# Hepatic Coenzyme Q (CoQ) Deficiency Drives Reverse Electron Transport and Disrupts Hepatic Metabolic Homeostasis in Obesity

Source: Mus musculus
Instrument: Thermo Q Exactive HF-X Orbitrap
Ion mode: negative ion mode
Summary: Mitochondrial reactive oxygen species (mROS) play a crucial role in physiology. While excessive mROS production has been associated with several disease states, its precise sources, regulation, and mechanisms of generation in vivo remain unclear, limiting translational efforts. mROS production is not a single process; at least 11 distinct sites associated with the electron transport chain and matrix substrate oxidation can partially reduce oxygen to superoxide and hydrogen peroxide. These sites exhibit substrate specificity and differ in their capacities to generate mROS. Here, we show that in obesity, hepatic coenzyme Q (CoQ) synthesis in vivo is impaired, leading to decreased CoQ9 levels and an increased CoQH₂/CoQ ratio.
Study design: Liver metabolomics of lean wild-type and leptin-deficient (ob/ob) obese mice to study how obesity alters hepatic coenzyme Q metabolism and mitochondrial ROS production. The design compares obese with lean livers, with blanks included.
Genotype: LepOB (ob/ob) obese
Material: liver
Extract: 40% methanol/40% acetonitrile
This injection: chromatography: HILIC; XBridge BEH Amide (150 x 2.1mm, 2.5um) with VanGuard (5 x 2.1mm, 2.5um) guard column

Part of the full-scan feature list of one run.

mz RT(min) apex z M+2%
321.080 5.53 2.1e5 1 -
367.105 5.55 1.7e6 1 3
401.076 5.55 2.3e5 - -
135.030 5.57 2.9e6 1 1
96.976 5.57 6.0e5 - -
134.866 5.62 7.9e6 - -
223.020 5.62 3.9e5 - -
138.860 5.62 3.8e5 - -
299.006 5.64 7.2e5 - -
381.009 5.64 2.1e5 - -
114.056 5.66 8.0e5 1 -
125.900 5.66 4.0e5 1 -
125.018 5.71 3.8e5 - -
123.902 5.73 9.9e5 1 -
98.972 5.75 1.3e6 - -
172.958 5.75 8.3e5 - -
116.929 5.75 8.1e5 - -
94.981 5.75 7.2e5 - -
174.993 5.75 6.2e5 1 -
194.906 5.75 5.5e5 - -
99.006 5.75 2.8e5 - -
176.949 5.75 2.3e5 - -
134.866 5.80 6.3e6 - -
132.868 5.80 5.8e6 - -
136.863 5.80 2.2e6 - -
223.798 5.80 4.3e5 - -
221.801 5.80 3.4e5 - -
156.912 5.80 2.9e5 - -
138.860 5.80 2.5e5 - -
156.991 5.91 9.3e7 1 9
352.945 5.91 1.1e7 1 22
450.922 5.91 6.2e6 1 26
254.968 5.91 5.0e6 1 13
548.899 5.91 2.4e6 1 32
336.971 5.91 1.3e6 1 14
646.876 5.91 1.2e6 1 45
434.948 5.91 1.0e6 1 22
310.934 5.91 6.6e5 - -
408.911 5.91 6.2e5 1 28
412.957 5.91 5.2e5 1 17
